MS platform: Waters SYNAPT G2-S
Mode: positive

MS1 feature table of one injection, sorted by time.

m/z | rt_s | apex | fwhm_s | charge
321.141 | 305 | 4.8e2 | 28 | -
110.009 | 305 | 4.1e2 | 101 | -
179.064 | 305 | 3.5e2 | 107 | -
232.984 | 305 | 3.4e2 | 28 | -
262.856 | 305 | 2.0e2 | 39 | -
313.881 | 305 | 2.0e2 | 28 | -
297.167 | 309 | 2.0e3 | 36 | -
114.971 | 309 | 9.0e2 | 117 | -
429.234 | 309 | 8.9e2 | 36 | -
181.086 | 309 | 6.3e2 | 33 | -
453.170 | 309 | 5.8e2 | 20 | -
269.910 | 309 | 5.4e2 | 104 | -
309.936 | 309 | 4.1e2 | 72 | -
231.065 | 309 | 3.0e2 | 36 | -
185.097 | 309 | 2.7e2 | 44 | -
227.883 | 309 | 2.6e2 | 39 | -
207.066 | 309 | 2.5e2 | 33 | -
140.996 | 309 | 2.2e2 | 33 | -
218.928 | 313 | 1.6e3 | 88 | -
236.938 | 313 | 1.4e3 | 92 | -
345.177 | 313 | 4.7e2 | 28 | -
138.990 | 313 | 4.6e2 | 165 | -
193.916 | 313 | 4.4e2 | 53 | -
213.922 | 313 | 3.7e2 | 59 | -
156.043 | 313 | 3.4e2 | 36 | -
156.890 | 313 | 3.1e2 | 39 | -
290.858 | 313 | 2.9e2 | 28 | -
233.078 | 317 | 1.6e3 | 16 | -
209.939 | 317 | 8.5e2 | 79 | -
285.074 | 317 | 7.3e2 | 36 | -
181.932 | 317 | 6.1e2 | 180 | -
237.933 | 317 | 5.0e2 | 64 | -
177.054 | 317 | 4.2e2 | 52 | -
357.840 | 317 | 3.5e2 | 51 | -
459.135 | 317 | 2.9e2 | 28 | -
389.815 | 317 | 2.7e2 | 41 | -
174.128 | 317 | 2.2e2 | 48 | -
274.092 | 317 | 2.2e2 | 15 | -
429.170 | 320 | 2.1e3 | 16 | -
268.910 | 320 | 2.0e3 | 92 | -
317.211 | 320 | 1.6e3 | 20 | -
159.957 | 320 | 1.2e3 | 100 | -
191.070 | 320 | 5.4e2 | 28 | -
149.023 | 320 | 5.4e2 | 23 | -
286.925 | 320 | 3.5e2 | 43 | -
192.921 | 320 | 3.5e2 | 56 | -
201.887 | 320 | 3.3e2 | 56 | -
143.960 | 320 | 2.8e2 | 28 | -
278.146 | 320 | 2.6e2 | 20 | -
288.103 | 320 | 2.5e2 | 48 | -
370.222 | 325 | 1.3e3 | 16 | -
239.058 | 325 | 9.1e2 | 23 | -
245.077 | 325 | 7.3e2 | 31 | -
125.986 | 328 | 1.8e3 | 278 | -
117.935 | 328 | 1.1e3 | 197 | -
245.894 | 328 | 9.9e2 | 101 | -
223.907 | 328 | 8.8e2 | 120 | -
316.210 | 328 | 7.0e2 | 16 | -
331.207 | 328 | 5.1e2 | 20 | -
210.033 | 328 | 2.8e2 | 36 | -
133.065 | 333 | 1.1e3 | 21 | -
158.961 | 333 | 1.1e3 | 209 | -
217.085 | 333 | 5.6e2 | 33 | -
187.113 | 333 | 5.2e2 | 28 | -
124.086 | 333 | 4.4e2 | 36 | -
101.940 | 333 | 4.2e2 | 104 | -
341.119 | 337 | 1.3e3 | 50 | -
233.115 | 337 | 1.2e3 | 45 | -
405.114 | 337 | 1.2e3 | 20 | -
473.197 | 337 | 7.9e2 | 36 | -
192.949 | 337 | 6.5e2 | 79 | -
203.066 | 337 | 6.4e2 | 20 | -
479.187 | 337 | 5.8e2 | 28 | -
237.936 | 337 | 5.5e2 | 56 | -
303.072 | 337 | 4.5e2 | 99 | -
177.958 | 337 | 3.7e2 | 67 | -
360.236 | 341 | 1.9e3 | 25 | -
196.912 | 341 | 5.2e2 | 40 | -
440.074 | 341 | 3.2e2 | 16 | -
486.232 | 345 | 1.8e3 | 20 | -
345.187 | 345 | 1.7e3 | 28 | -
126.971 | 345 | 1.6e3 | 209 | -
407.130 | 345 | 1.2e3 | 41 | -
259.096 | 345 | 6.4e2 | 20 | -
373.145 | 348 | 1.5e3 | 12 | -
167.070 | 348 | 5.6e2 | 50 | -
149.059 | 353 | 2.0e3 | 37 | -
173.079 | 353 | 8.1e2 | 32 | -
243.137 | 356 | 1.8e3 | 29 | -
215.143 | 356 | 1.6e3 | 29 | -
236.168 | 356 | 1.2e3 | 40 | -
383.129 | 356 | 7.2e2 | 28 | -
217.122 | 361 | 1.5e3 | 42 | -
261.111 | 361 | 9.2e2 | 25 | -
407.163 | 365 | 2.1e3 | 34 | -
217.158 | 365 | 1.7e3 | 58 | -
239.163 | 365 | 1.6e3 | 42 | -
205.087 | 365 | 1.2e3 | 25 | -
245.116 | 365 | 1.0e3 | 28 | -
187.075 | 365 | 4.8e2 | 40 | -
